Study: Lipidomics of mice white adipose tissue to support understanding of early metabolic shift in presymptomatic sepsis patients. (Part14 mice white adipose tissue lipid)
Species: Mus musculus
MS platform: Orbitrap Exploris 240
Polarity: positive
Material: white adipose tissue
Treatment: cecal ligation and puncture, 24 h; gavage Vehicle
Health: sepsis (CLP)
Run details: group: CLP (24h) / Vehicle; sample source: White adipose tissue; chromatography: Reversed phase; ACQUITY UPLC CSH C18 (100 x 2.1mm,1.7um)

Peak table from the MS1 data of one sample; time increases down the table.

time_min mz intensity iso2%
3.47 649.124 4.1e5 -
3.47 633.146 3.7e5 -
3.47 534.452 3.7e5 -
3.47 612.167 3.5e5 -
3.47 503.107 3.1e5 31
3.48 538.145 3.1e6 33
3.48 658.204 1.8e6 49
3.48 595.135 1.5e6 43
3.48 635.128 9.6e5 44
3.48 672.219 9.1e5 42
3.48 651.101 7.3e5 52
3.48 744.468 4.8e5 16
3.48 686.234 3.5e5 48
3.49 788.551 6.4e5 -
3.49 800.531 5.0e5 -
3.49 793.508 3.1e5 -
3.49 604.449 3.1e5 -
3.50 756.505 8.0e5 -
3.50 812.567 7.6e5 19
3.52 512.467 2.0e6 7
3.54 558.406 1.1e6 15
3.54 485.318 5.2e5 -
3.54 690.140 4.4e5 50
3.57 518.376 8.1e5 -
3.57 438.503 3.5e5 -
3.58 473.318 3.0e6 5
3.58 584.452 2.9e6 7
3.58 532.391 5.1e5 -
3.59 580.192 1.0e6 41
3.59 503.107 6.6e5 29
3.59 490.345 3.6e5 -
3.59 570.406 3.1e5 -
3.60 566.176 3.1e6 32
3.60 368.425 2.3e6 4
3.60 299.062 2.0e6 -
3.60 223.064 1.2e6 -
3.60 297.082 8.1e5 16
3.60 559.074 6.9e5 45
3.60 281.052 4.3e5 -
3.60 300.061 4.1e5 -
